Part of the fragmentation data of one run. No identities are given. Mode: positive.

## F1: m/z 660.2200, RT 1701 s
{373.0524, 100} / {375.0425, 72} / {597.1167, 52} / {374.0295, 51} / {449.0492, 38} / {357.0943, 36} / {372.2030, 33} / {447.0435, 32} / {448.1410, 25} / {224.9740, 24}

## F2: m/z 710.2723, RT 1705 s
{525.4944, 100} / {647.6844, 96} / {692.3997, 95} / {371.1632, 87} / {665.2103, 56} / {667.4039, 55} / {623.4076, 55} / {612.4847, 53} / {223.0287, 40} / {593.2719, 32}

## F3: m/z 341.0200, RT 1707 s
{285.3127, 100} / {324.9207, 65} / {267.1463, 56} / {323.1779, 52} / {97.0487, 30} / {325.9745, 28} / {109.0831, 27} / {299.2693, 27} / {281.2452, 26} / {123.1124, 25}

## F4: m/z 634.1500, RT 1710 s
{634.1537, 100} / {617.5378, 1}

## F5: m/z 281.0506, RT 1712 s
{263.2146, 100} / {221.0895, 56} / {239.1482, 20} / {245.2002, 20} / {263.9720, 18} / {223.1383, 16} / {235.2740, 15} / {123.1252, 11} / {150.9418, 8} / {155.0889, 7}

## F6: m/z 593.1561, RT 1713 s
{355.1388, 100} / {575.4554, 63} / {574.6087, 19} / {584.8984, 17} / {576.4046, 16} / {548.4632, 15} / {577.2701, 13} / {557.4613, 12} / {393.3680, 12} / {195.1455, 11}

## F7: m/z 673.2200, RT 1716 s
{655.6176, 100} / {638.2311, 68} / {654.7862, 58} / {656.5049, 47} / {613.2767, 37} / {574.6415, 31} / {578.1724, 30} / {628.3586, 26} / {610.4182, 25} / {333.2609, 24}

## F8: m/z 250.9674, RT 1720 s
{233.1196, 100} / {175.0206, 36} / {215.1292, 27} / {117.1215, 19} / {122.9587, 15} / {191.1047, 12} / {209.1347, 9} / {165.0751, 7} / {240.9341, 6} / {137.1035, 6}

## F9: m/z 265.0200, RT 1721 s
{247.2516, 100} / {149.0531, 16} / {191.1174, 13} / {229.1631, 13} / {207.0072, 9} / {177.0384, 8} / {219.1089, 7} / {165.1622, 7} / {163.1667, 7} / {209.1087, 6}

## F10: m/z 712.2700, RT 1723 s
{694.4403, 100} / {649.5376, 66} / {613.8308, 54} / {425.3664, 49} / {654.1860, 47} / {571.4302, 44} / {631.5331, 41} / {652.5299, 41} / {222.9302, 39} / {677.6924, 37}

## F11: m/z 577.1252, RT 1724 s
{559.4544, 100} / {355.0320, 77} / {221.0693, 58} / {517.3054, 46} / {281.0482, 43} / {415.0753, 36} / {265.2810, 36} / {560.4500, 33} / {519.3662, 26} / {558.5824, 24}

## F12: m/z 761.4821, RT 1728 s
{219.0731, 100} / {576.3672, 27} / {744.4435, 24} / {688.2966, 17} / {183.9837, 17} / {743.3138, 16} / {203.2039, 6} / {632.3102, 6} / {506.1374, 6} / {283.1149, 4}

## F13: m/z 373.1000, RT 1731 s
{287.0065, 100} / {285.0095, 22} / {268.9957, 17} / {286.0098, 16} / {357.0670, 14} / {301.0581, 11} / {283.0476, 10} / {283.2635, 8} / {270.9762, 5} / {267.9973, 4}

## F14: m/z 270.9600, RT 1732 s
{158.1538, 100} / {159.1575, 9} / {99.9144, 8} / {197.9873, 8} / {145.8630, 7} / {154.8344, 7}

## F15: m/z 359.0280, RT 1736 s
{289.0038, 100} / {287.0068, 74} / {288.0070, 38} / {270.9936, 20} / {268.9956, 15} / {315.8289, 6} / {286.0087, 5} / {97.8847, 5} / {197.0744, 5} / {251.0133, 5}

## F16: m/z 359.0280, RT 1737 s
{341.3562, 100} / {314.2311, 71} / {271.0904, 52} / {313.1651, 40} / {269.1203, 32} / {342.9525, 27} / {296.2088, 17} / {299.0765, 14} / {340.6890, 14} / {269.9680, 12}

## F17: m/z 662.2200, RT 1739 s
{375.0963, 100} / {374.0704, 60} / {373.1573, 50} / {599.1893, 48} / {359.0740, 44} / {449.0641, 38} / {451.0689, 35} / {377.1069, 32} / {376.0779, 30} / {644.5874, 26}

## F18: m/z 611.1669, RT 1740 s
{356.0701, 100} / {355.0694, 67} / {221.0839, 29} / {285.0095, 28} / {149.0448, 24} / {286.0096, 19} / {299.0620, 16} / {222.0840, 15} / {416.0360, 14} / {300.0615, 13}

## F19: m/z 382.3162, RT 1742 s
{103.0754, 100} / {311.2919, 5} / {322.1677, 4} / {271.3013, 3} / {353.3742, 3} / {226.9855, 3} / {101.0658, 3} / {178.8521, 3} / {156.8878, 3} / {195.0853, 3}

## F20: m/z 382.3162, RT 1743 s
{103.0619, 100} / {174.9696, 51} / {364.2426, 23} / {337.2489, 19} / {365.3651, 11} / {322.2105, 7} / {319.3003, 3} / {87.0648, 3} / {341.1453, 3} / {348.0643, 2}

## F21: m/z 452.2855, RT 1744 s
{407.2609, 100} / {434.3238, 56} / {435.3486, 27} / {151.0513, 18} / {389.2638, 14} / {279.1861, 7} / {258.2794, 6} / {394.3335, 5} / {371.2808, 5} / {376.0604, 4}

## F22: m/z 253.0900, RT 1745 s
{210.9996, 100} / {235.1964, 82} / {195.0283, 62} / {193.0117, 31} / {217.1772, 27} / {225.1500, 15} / {207.1819, 15} / {197.1176, 14} / {177.1520, 6} / {209.1760, 6}

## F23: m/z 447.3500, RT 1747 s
{431.0263, 100} / {289.0411, 57} / {141.0209, 37} / {335.1932, 17} / {307.1671, 16} / {429.3233, 10} / {85.0852, 9} / {99.1355, 8} / {384.2377, 5} / {342.9650, 4}

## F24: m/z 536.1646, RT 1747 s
{299.0616, 100} / {281.0510, 82} / {149.0447, 64} / {415.0363, 49} / {344.9761, 28} / {359.0282, 17} / {221.0840, 14} / {167.0551, 13} / {341.0176, 11} / {223.0633, 10}

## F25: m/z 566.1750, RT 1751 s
{521.0056, 100} / {298.9701, 28} / {280.9735, 25} / {297.0045, 23} / {548.3864, 20} / {223.0698, 17} / {461.0786, 17} / {547.7012, 13} / {502.9243, 13} / {372.0563, 9}

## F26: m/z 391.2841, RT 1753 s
{148.9905, 100} / {279.0991, 98} / {113.0848, 46} / {261.0426, 45} / {233.0152, 28} / {166.9704, 19} / {71.0958, 15} / {289.1093, 14} / {141.0410, 13} / {373.3843, 7}

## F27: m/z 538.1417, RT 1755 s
{299.0618, 100} / {301.0588, 93} / {149.0448, 84} / {417.0351, 84} / {283.0485, 80} / {281.0512, 73} / {300.0626, 45} / {346.9739, 36} / {282.0511, 32} / {151.0416, 29}

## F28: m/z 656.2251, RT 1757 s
{371.1129, 100} / {445.1100, 35} / {355.0557, 30} / {223.0457, 24} / {593.0953, 23} / {207.0042, 9} / {297.0553, 4} / {389.1164, 4} / {429.1081, 3} / {371.9733, 3}

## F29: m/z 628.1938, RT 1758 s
{371.0545, 100} / {341.3630, 88} / {222.9958, 40} / {445.1064, 32} / {593.2417, 30} / {342.2760, 29} / {355.1340, 17} / {610.4312, 15} / {611.2637, 11} / {207.0123, 9}

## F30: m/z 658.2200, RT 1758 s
{373.0733, 100} / {371.0764, 62} / {595.1375, 50} / {447.0782, 46} / {372.0609, 39} / {356.9836, 31} / {222.9926, 26} / {354.9991, 20} / {445.2134, 17} / {356.0698, 15}

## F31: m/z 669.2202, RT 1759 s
{571.6008, 100} / {651.5496, 83} / {611.3994, 53} / {575.4349, 45} / {484.3510, 34} / {609.4265, 34} / {613.4131, 30} / {624.6342, 30} / {605.4839, 30} / {606.4440, 26}

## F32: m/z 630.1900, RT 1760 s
{612.4141, 100} / {373.1351, 94} / {420.3817, 63} / {345.3052, 52} / {371.1390, 51} / {595.1097, 48} / {573.4554, 32} / {447.1428, 31} / {224.9683, 28} / {613.3087, 25}

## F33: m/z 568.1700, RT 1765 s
{523.1423, 100} / {505.4047, 48} / {550.4171, 34} / {551.5594, 29} / {463.0518, 26} / {283.0737, 18} / {299.1539, 17} / {297.0182, 14} / {301.0823, 11} / {549.7315, 10}

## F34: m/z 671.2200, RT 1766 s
{653.6123, 100} / {573.5706, 78} / {654.4117, 49} / {611.3945, 47} / {652.7158, 46} / {520.2282, 40} / {506.1482, 29} / {613.4854, 29} / {612.5027, 20} / {608.5317, 19}

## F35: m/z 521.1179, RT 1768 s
{503.2292, 100} / {281.0548, 93} / {222.9518, 51} / {298.9038, 38} / {502.3854, 33} / {475.2994, 29} / {461.4317, 29} / {297.0480, 28} / {504.2302, 25} / {476.2628, 25}

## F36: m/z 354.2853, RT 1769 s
{103.0289, 100} / {175.0485, 74} / {337.2057, 39} / {266.9529, 11} / {336.3400, 9} / {309.2506, 6}

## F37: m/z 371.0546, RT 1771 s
{355.0596, 100} / {328.9786, 91} / {259.1628, 34} / {194.9514, 19} / {311.0910, 16} / {353.0876, 15} / {241.1270, 10} / {129.0165, 10} / {294.9641, 9} / {146.9799, 7}

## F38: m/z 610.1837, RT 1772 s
{355.0695, 100} / {285.0095, 30} / {221.0840, 27} / {299.0617, 17} / {149.0448, 17} / {281.0510, 16} / {239.0943, 12} / {400.9844, 11} / {415.0363, 10} / {418.9948, 6}

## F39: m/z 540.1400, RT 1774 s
{523.2464, 100} / {477.4332, 63} / {495.3869, 63} / {522.5217, 54} / {507.0947, 28} / {459.3863, 16} / {283.0457, 12} / {480.4358, 9} / {455.1892, 9} / {494.5280, 8}

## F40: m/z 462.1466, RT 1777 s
{445.1432, 100} / {444.4728, 16} / {399.3238, 10} / {417.2676, 6} / {443.4623, 6} / {446.0662, 4} / {381.0514, 2} / {430.0706, 2}

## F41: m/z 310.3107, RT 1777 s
{310.3103, 100} / {295.1328, 1} / {275.2739, 1} / {184.8565, 1}

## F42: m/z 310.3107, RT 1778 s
{292.2083, 100} / {293.1447, 92} / {265.1335, 38} / {275.3056, 23} / {250.1784, 21} / {247.1525, 18} / {269.0639, 15} / {222.2089, 11} / {151.9969, 11} / {204.2224, 10}

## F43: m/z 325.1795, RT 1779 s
{325.1800, 100} / {324.9877, 17} / {324.3293, 1} / {325.2527, 1} / {325.3157, 1} / {324.2318, 1} / {325.3451, 1} / {325.1153, 1} / {325.2294, 1} / {324.2693, 1}

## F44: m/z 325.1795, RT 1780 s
{307.1810, 100} / {289.2544, 26} / {265.2109, 18} / {267.1443, 18} / {308.2003, 13} / {280.1987, 12} / {211.0692, 9} / {283.1798, 8} / {247.1823, 8} / {251.1358, 8}

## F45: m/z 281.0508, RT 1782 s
{263.1956, 100} / {221.0792, 16} / {245.2026, 16} / {235.1368, 14} / {223.0640, 8} / {239.1296, 7} / {253.1855, 7} / {169.0948, 7} / {262.2929, 6} / {209.1155, 6}

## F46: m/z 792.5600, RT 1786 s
{184.0728, 100} / {607.5574, 37} / {465.2359, 15} / {509.2050, 13} / {606.5505, 10} / {185.0770, 10} / {246.7510, 6} / {307.9200, 5} / {117.0436, 5} / {590.2380, 5}

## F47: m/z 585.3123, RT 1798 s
{195.0229, 100} / {567.4459, 75} / {522.3362, 50} / {568.4856, 38} / {374.1396, 33} / {504.6063, 27} / {511.2928, 26} / {540.3049, 25} / {527.3856, 24} / {525.3230, 22}

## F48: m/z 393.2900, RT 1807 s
{281.1093, 100} / {148.9451, 71} / {149.9543, 67} / {280.1405, 64} / {375.3571, 46} / {150.9776, 38} / {113.1537, 35} / {114.0089, 26} / {154.8833, 22} / {262.0728, 17}

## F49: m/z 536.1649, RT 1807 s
{299.0617, 100} / {281.0511, 81} / {149.0448, 60} / {415.0367, 47} / {344.9759, 22} / {359.0284, 16} / {167.0552, 13} / {221.0842, 13} / {341.0179, 11} / {223.0634, 10}

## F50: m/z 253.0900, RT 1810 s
{235.0833, 100} / {210.9531, 62} / {195.0193, 39} / {217.1712, 14} / {197.1422, 12} / {225.1038, 10} / {207.1216, 9} / {192.9807, 7} / {169.0905, 6} / {177.0449, 5}

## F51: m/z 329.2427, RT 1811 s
{252.9102, 100} / {250.9405, 52} / {311.0709, 36} / {268.1963, 24} / {284.2084, 16} / {255.1591, 11} / {312.1941, 11} / {253.9124, 7} / {176.9775, 6} / {175.0305, 4}

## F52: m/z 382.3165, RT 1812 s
{103.0355, 100} / {175.0510, 55} / {323.2173, 42} / {364.2293, 31} / {337.2607, 28} / {341.1810, 23} / {365.2403, 10} / {347.3346, 5} / {338.2846, 4} / {339.2478, 4}

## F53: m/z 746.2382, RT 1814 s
{371.1050, 100} / {605.5042, 94} / {355.1184, 90} / {237.0256, 84} / {683.1124, 45} / {728.5583, 44} / {183.9836, 30} / {429.0865, 22} / {311.0382, 20} / {647.4902, 14}

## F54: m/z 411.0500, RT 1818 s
{217.0177, 100} / {329.2426, 34} / {231.0783, 5} / {327.0778, 4} / {104.9925, 4} / {175.0155, 3}

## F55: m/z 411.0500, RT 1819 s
{217.0303, 100} / {355.2038, 29} / {329.2472, 17} / {393.3280, 10}

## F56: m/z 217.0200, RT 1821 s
{199.0485, 100} / {176.0496, 69} / {173.1626, 63} / {157.0378, 60} / {155.1559, 58} / {175.1837, 19} / {189.1945, 17} / {200.1721, 15} / {129.0779, 11} / {181.1010, 7}

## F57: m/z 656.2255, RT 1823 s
{371.0610, 100} / {593.1086, 44} / {445.0632, 43} / {355.0196, 34} / {223.0182, 25} / {206.9498, 7} / {638.4527, 5} / {429.1017, 4} / {388.8784, 4} / {297.0899, 3}

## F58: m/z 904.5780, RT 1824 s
{817.5712, 100} / {886.5754, 65} / {818.5480, 34} / {620.0854, 24} / {719.8815, 20} / {819.6113, 19} / {845.4834, 18} / {887.6360, 16} / {605.6088, 15} / {591.5334, 13}

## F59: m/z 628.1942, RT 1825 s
{341.2670, 100} / {342.3401, 32} / {610.5466, 28} / {371.0550, 16} / {611.5793, 13} / {565.4589, 12} / {609.4918, 8} / {433.1364, 8} / {583.4085, 8} / {582.5714, 8}

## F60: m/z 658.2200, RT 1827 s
{373.0554, 100} / {595.2061, 66} / {447.1054, 56} / {371.0674, 55} / {372.0887, 40} / {357.1118, 39} / {223.0770, 28} / {355.0774, 25} / {640.6007, 21} / {613.1566, 19}

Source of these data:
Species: Mus musculus
Instrument: LTQ Orbitrap Velos
Material: lung
Time: 1 days
Method: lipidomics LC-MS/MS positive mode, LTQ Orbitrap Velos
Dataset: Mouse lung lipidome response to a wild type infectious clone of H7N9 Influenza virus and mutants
